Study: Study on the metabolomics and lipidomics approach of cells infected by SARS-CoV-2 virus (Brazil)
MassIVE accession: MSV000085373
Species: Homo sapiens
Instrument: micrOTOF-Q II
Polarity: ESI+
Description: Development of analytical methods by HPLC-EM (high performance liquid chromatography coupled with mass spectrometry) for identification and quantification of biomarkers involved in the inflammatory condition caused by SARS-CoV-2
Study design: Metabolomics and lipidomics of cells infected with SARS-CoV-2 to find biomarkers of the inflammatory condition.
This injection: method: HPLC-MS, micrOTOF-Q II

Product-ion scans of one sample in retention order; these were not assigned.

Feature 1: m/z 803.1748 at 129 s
m/z 292.056:5 | 293.095:100 | 294.097:31 | 316.204:6 | 511.098:6 | 632.186:5 | 638.095:10 | 639.114:9 | 640.105:5 | 691.013:5.

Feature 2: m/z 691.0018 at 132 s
m/z 332.940:13 | 346.012:27 | 347.015:22 | 350.006:12 | 358.182:100 | 402.155:12 | 585.008:25 | 604.043:15 | 647.028:63 | 648.023:21.

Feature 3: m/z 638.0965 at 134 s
m/z 102.048:3 | 114.048:6 | 132.063:17 | 160.059:5 | 293.096:100 | 294.098:13 | 295.099:4.

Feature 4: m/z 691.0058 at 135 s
m/z 112.116:15 | 309.075:12 | 345.995:17 | 347.021:23 | 358.178:100 | 359.179:13 | 403.202:12 | 603.022:51 | 647.033:58 | 648.015:33.

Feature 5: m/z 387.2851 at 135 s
m/z 97.063:18 | 98.065:14 | 106.045:17 | 107.080:19 | 109.055:11 | 112.121:10 | 289.217:41 | 298.857:15 | 382.305:12 | 387.286:100.

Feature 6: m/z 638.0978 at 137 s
m/z 114.055:4 | 132.063:10 | 160.066:3 | 293.097:100 | 294.105:13 | 347.019:3.

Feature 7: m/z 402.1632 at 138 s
m/z 94.063:34 | 96.078:73 | 99.020:39 | 102.039:25 | 111.031:25 | 121.066:24 | 122.092:51 | 123.059:21 | 140.105:29 | 358.175:100.

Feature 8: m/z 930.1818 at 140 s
m/z 293.099:100 | 294.094:25 | 303.011:23 | 359.186:17 | 638.495:10 | 639.081:45 | 640.106:50 | 641.095:35 | 642.031:13 | 745.237:14.

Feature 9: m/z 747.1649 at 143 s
m/z 102.032:23 | 236.978:10 | 293.094:14 | 358.175:100 | 358.306:10 | 360.173:12 | 385.957:13 | 703.160:21 | 706.187:12 | 747.156:12.

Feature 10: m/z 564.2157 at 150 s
m/z 102.035:9 | 122.062:13 | 284.110:41 | 302.019:8 | 302.120:26 | 358.181:15 | 502.226:12 | 520.230:100 | 521.220:41 | 522.245:9.

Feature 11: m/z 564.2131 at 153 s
m/z 94.061:6 | 102.032:14 | 284.111:18 | 285.104:9 | 302.121:25 | 358.188:8 | 502.209:11 | 520.232:100 | 521.236:20 | 522.240:12.

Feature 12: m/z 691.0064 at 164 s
m/z 112.116:37 | 293.083:19 | 347.013:34 | 348.021:23 | 352.011:25 | 586.030:30 | 603.026:50 | 604.038:42 | 647.005:100 | 648.038:34.
